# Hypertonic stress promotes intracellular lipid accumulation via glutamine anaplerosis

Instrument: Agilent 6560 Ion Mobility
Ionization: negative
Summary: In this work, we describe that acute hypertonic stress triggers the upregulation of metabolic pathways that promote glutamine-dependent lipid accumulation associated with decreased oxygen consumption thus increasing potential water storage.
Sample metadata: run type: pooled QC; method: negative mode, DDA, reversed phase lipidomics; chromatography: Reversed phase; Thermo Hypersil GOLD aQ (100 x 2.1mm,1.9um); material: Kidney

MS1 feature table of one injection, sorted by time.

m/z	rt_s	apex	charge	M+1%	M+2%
407.012	1325	4.1e3	-	-	-
631.027	1325	3.9e3	-	-	-
553.024	1325	3.7e3	-	-	-
349.007	1325	3.7e3	-	-	-
623.034	1325	3.7e3	-	-	-
479.013	1325	3.5e3	-	-	-
429.020	1326	3.9e3	-	-	-
395.010	1326	4.8e3	-	-	-
326.997	1326	3.8e3	-	-	-
661.037	1326	3.8e3	-	-	-
309.000	1327	7.1e3	-	-	-
433.010	1327	5.2e3	-	-	-
389.008	1327	4.5e3	-	-	-
399.014	1327	4.3e3	-	-	-
465.018	1328	4.9e3	-	-	-
242.990	1328	3.9e3	-	-	-
499.022	1328	4.1e3	-	-	-
773.045	1328	3.8e3	-	-	-
571.031	1328	3.8e3	-	-	-
507.023	1328	3.7e3	-	-	-
495.014	1328	3.7e3	-	-	-
711.029	1328	3.6e3	-	-	-
639.038	1328	3.6e3	-	-	-
777.043	1328	3.5e3	-	-	-
259.001	1329	6.3e3	-	-	-
497.020	1329	4.1e3	-	-	-
577.028	1329	4.1e3	-	-	-
459.020	1329	3.6e3	-	-	-
823.048	1329	3.5e3	-	-	-
403.010	1330	4.5e3	-	-	-
565.027	1330	4.1e3	-	-	-
531.023	1330	4.1e3	-	-	-
573.029	1330	3.7e3	-	-	-
661.030	1330	3.6e3	-	-	-
485.021	1330	3.5e3	-	-	-
363.006	1330	4.5e3	-	-	-
413.011	1330	4.5e3	-	-	-
369.000	1330	4.3e3	-	-	-
331.000	1330	4.2e3	-	-	-
479.025	1330	3.7e3	-	-	-
381.012	1331	4.4e3	-	-	-
453.015	1331	4.0e3	-	-	-
385.008	1331	4.0e3	-	-	-
713.038	1331	3.6e3	-	-	-
719.039	1332	3.9e3	-	-	-
503.017	1332	3.8e3	-	-	-
905.054	1332	3.7e3	-	-	-
294.999	1332	3.7e3	-	-	-
583.028	1333	4.3e3	-	-	-
693.037	1333	4.0e3	-	-	-
339.005	1333	4.0e3	-	-	-
481.020	1333	3.9e3	-	-	-
365.014	1333	3.9e3	-	-	-
375.000	1333	3.8e3	-	-	-
607.033	1333	3.6e3	-	-	-
893.056	1333	3.5e3	-	-	-
226.996	1334	4.6e3	-	-	-
537.021	1334	4.3e3	-	-	-
675.037	1334	4.0e3	-	-	-
445.014	1334	3.8e3	-	-	-
303.001	1334	3.6e3	-	-	-
643.028	1334	3.6e3	-	-	-
319.001	1335	6.6e3	-	-	-
455.015	1335	5.8e3	-	-	-
351.007	1335	5.0e3	-	-	-
547.025	1335	4.5e3	-	-	-
771.047	1335	3.6e3	-	-	-
391.008	1336	3.8e3	-	-	-
369.006	1336	3.8e3	-	-	-
623.026	1336	3.7e3	-	-	-
435.017	1336	3.7e3	-	-	-
645.034	1336	3.7e3	-	-	-
667.031	1336	3.6e3	-	-	-
899.057	1336	3.6e3	-	-	-
685.037	1336	3.6e3	-	-	-
697.035	1336	3.6e3	-	-	-
611.030	1336	3.5e3	-	-	-
359.000	1337	5.6e3	-	-	-
321.009	1337	4.6e3	-	-	-
363.010	1337	4.1e3	-	-	-
515.019	1338	5.2e3	-	-	-
305.000	1338	4.1e3	-	-	-
707.038	1338	4.1e3	-	-	-
565.023	1338	4.0e3	-	-	-
617.032	1338	3.9e3	-	-	-
529.026	1338	3.7e3	-	-	-
507.017	1338	3.5e3	-	-	-
487.019	1339	5.0e3	-	-	-
287.001	1339	4.4e3	-	-	-
355.009	1339	4.2e3	-	-	-
705.039	1339	3.9e3	-	-	-
517.020	1339	3.7e3	-	-	-
613.027	1339	3.6e3	-	-	-
461.017	1339	3.5e3	-	-	-
281.000	1340	4.7e3	-	-	-
383.007	1340	4.1e3	-	-	-
563.025	1340	4.0e3	-	-	-
643.036	1340	3.9e3	-	-	-
479.017	1340	3.9e3	-	-	-
257.003	1341	4.1e3	-	-	-
495.021	1341	3.7e3	-	-	-
567.025	1341	3.7e3	-	-	-
326.994	1341	3.6e3	-	-	-
307.002	1342	5.0e3	-	-	-
361.009	1342	4.8e3	-	-	-
737.042	1342	3.9e3	-	-	-
533.026	1342	3.9e3	-	-	-
415.016	1343	4.6e3	-	-	-
403.016	1343	3.9e3	-	-	-
575.033	1343	3.9e3	-	-	-
377.008	1343	3.8e3	-	-	-
661.036	1343	3.8e3	-	-	-
695.037	1343	3.8e3	-	-	-
631.028	1343	3.7e3	-	-	-
345.007	1343	3.5e3	-	-	-
761.042	1343	3.5e3	-	-	-
383.012	1343	4.8e3	-	-	-
597.028	1343	4.2e3	-	-	-
441.010	1343	4.1e3	-	-	-
162.983	1343	4.0e3	-	-	-
739.043	1343	3.9e3	-	-	-
601.030	1344	4.5e3	-	-	-
679.036	1344	4.0e3	-	-	-
245.001	1344	3.9e3	-	-	-
443.017	1344	3.7e3	-	-	-
807.048	1344	3.7e3	-	-	-
915.059	1344	3.6e3	-	-	-
411.012	1344	3.5e3	-	-	-
579.028	1345	4.6e3	-	-	-
703.040	1345	4.0e3	-	-	-
523.019	1345	3.7e3	-	-	-
669.035	1345	3.5e3	-	-	-
298.996	1345	4.1e3	-	-	-
417.014	1345	4.1e3	-	-	-
473.009	1345	3.9e3	-	-	-
815.042	1345	3.8e3	-	-	-
481.017	1345	3.8e3	-	-	-
663.033	1345	3.7e3	-	-	-
387.014	1347	5.0e3	-	-	-
226.996	1347	5.0e3	-	-	-
236.997	1347	4.7e3	-	-	-
463.017	1347	4.1e3	-	-	-
633.033	1347	4.0e3	-	-	-
559.027	1347	3.9e3	-	-	-
539.024	1347	3.7e3	-	-	-
677.036	1347	3.6e3	-	-	-
367.010	1348	4.3e3	-	-	-
447.019	1348	4.1e3	-	-	-
707.034	1348	4.0e3	-	-	-
331.004	1348	3.9e3	-	-	-
555.023	1348	3.9e3	-	-	-
643.031	1348	3.8e3	-	-	-
369.002	1348	5.2e3	-	-	-
509.023	1348	4.0e3	-	-	-
527.023	1348	4.0e3	-	-	-
665.036	1348	3.7e3	-	-	-
491.012	1348	3.5e3	-	-	-
451.006	1349	4.6e3	-	-	-
242.991	1349	4.2e3	-	-	-
427.016	1349	4.2e3	-	-	-
483.020	1349	4.1e3	-	-	-
283.005	1349	3.9e3	-	-	-
629.033	1349	3.9e3	-	-	-
599.027	1349	3.7e3	-	-	-
467.015	1349	3.7e3	-	-	-
787.046	1349	3.7e3	-	-	-
609.034	1349	3.6e3	-	-	-
323.010	1350	5.3e3	-	-	-
691.036	1350	4.5e3	-	-	-
413.013	1350	3.7e3	-	-	-
725.040	1350	3.7e3	-	-	-
575.031	1350	3.6e3	-	-	-
637.032	1350	3.6e3	-	-	-
659.028	1351	4.1e3	-	-	-
513.021	1351	4.1e3	-	-	-
469.020	1351	4.1e3	-	-	-
591.029	1351	3.9e3	-	-	-
415.012	1351	3.9e3	-	-	-
623.031	1351	3.6e3	-	-	-
429.013	1351	3.6e3	-	-	-
701.037	1351	3.6e3	-	-	-
339.007	1352	6.3e3	-	-	-
313.006	1352	5.2e3	-	-	-
308.999	1352	4.7e3	-	-	-
421.012	1352	4.2e3	-	-	-
769.046	1352	4.1e3	-	-	-
625.039	1352	3.8e3	-	-	-
365.015	1352	3.8e3	-	-	-
871.053	1352	3.6e3	-	-	-
529.024	1353	4.3e3	-	-	-
345.010	1353	4.0e3	-	-	-
294.999	1353	3.7e3	-	-	-
399.013	1353	3.6e3	-	-	-
301.004	1354	4.7e3	-	-	-
289.010	1354	4.1e3	-	-	-
325.002	1354	3.8e3	-	-	-
693.040	1354	3.6e3	-	-	-
281.000	1354	3.6e3	-	-	-
903.059	1354	3.7e3	-	-	-
393.013	1354	3.5e3	-	-	-
254.987	1355	4.5e3	-	-	-
305.005	1355	3.6e3	-	-	-
493.022	1355	3.5e3	-	-	-
355.014	1356	5.1e3	-	-	-
241.009	1356	4.5e3	-	-	-
479.022	1356	4.4e3	-	-	-
641.033	1356	3.7e3	-	-	-
433.014	1357	4.8e3	-	-	-
358.999	1357	4.7e3	-	-	-
333.012	1357	4.1e3	-	-	-
269.002	1357	4.0e3	-	-	-
363.007	1357	4.0e3	-	-	-
451.014	1357	3.5e3	-	-	-
369.004	1358	4.6e3	-	-	-
879.053	1358	3.8e3	-	-	-
439.007	1359	3.8e3	-	-	-
435.011	1359	3.5e3	-	-	-
577.023	1359	3.7e3	-	-	-
789.046	1359	3.6e3	-	-	-
285.002	1361	3.5e3	-	-	-
639.029	1361	3.5e3	-	-	-
812.542	1369	5.4e3	-	-	-
871.626	1369	4.0e3	-	-	-
273.134	1369	3.9e3	-	-	-
842.591	1369	8.7e3	-	-	-
872.638	1370	1.1e4	1	57	24
761.516	1370	7.3e3	1	38	-
774.551	1371	4.5e3	-	-	-
787.532	1371	4.3e3	-	-	-
840.574	1371	3.7e3	-	-	-
802.560	1371	6.7e3	1	68	-
870.622	1371	6.0e3	-	-	-
817.578	1372	5.7e3	-	-	-
843.594	1372	5.4e3	-	-	-
259.118	1372	4.2e3	-	-	-
786.529	1373	1.0e4	-	-	-
814.559	1373	7.0e3	1	59	-
667.513	1374	5.2e3	-	-	-
215.092	1374	4.1e3	-	-	-
165.019	1375	4.1e3	-	-	-
229.144	1375	3.6e3	-	-	-
145.050	1377	4.3e3	-	-	-
666.509	1378	1.0e4	-	-	-
231.087	1378	8.2e3	-	-	-
596.526	1381	6.0e3	1	37	-
506.333	1387	1.1e4	1	31	-
174.956	1402	9.7e3	1	6	-
184.950	1405	4.1e3	-	-	-
136.983	1405	3.8e3	-	-	-
130.966	1408	9.6e3	-	-	-
180.973	1411	6.7e3	-	-	-
206.972	1415	4.1e3	-	-	-
204.990	1664	4.1e3	-	-	-
291.007	1671	3.7e3	-	-	-
323.012	1672	3.8e3	-	-	-
421.186	1673	6.1e3	1	42	-
192.990	1674	4.0e3	-	-	-
308.999	1685	3.9e3	-	-	-
242.988	1701	3.8e3	-	-	-
358.998	1706	3.6e3	-	-	-
437.021	1724	3.7e3	-	-	-
405.015	1731	3.8e3	-	-	-
357.000	1734	4.1e3	-	-	-
319.001	1740	4.1e3	-	-	-
391.002	1741	4.2e3	-	-	-
229.144	1743	4.9e3	-	-	-
437.017	1745	3.9e3	-	-	-
351.004	1748	3.6e3	-	-	-
483.013	1751	3.5e3	-	-	-
307.001	1762	3.9e3	-	-	-
519.023	1768	3.6e3	-	-	-
547.023	1770	3.7e3	-	-	-
469.019	1770	3.6e3	-	-	-
451.006	1774	3.6e3	-	-	-
374.993	1774	3.5e3	-	-	-
243.160	1775	5.0e3	-	-	-
308.999	1785	3.8e3	-	-	-
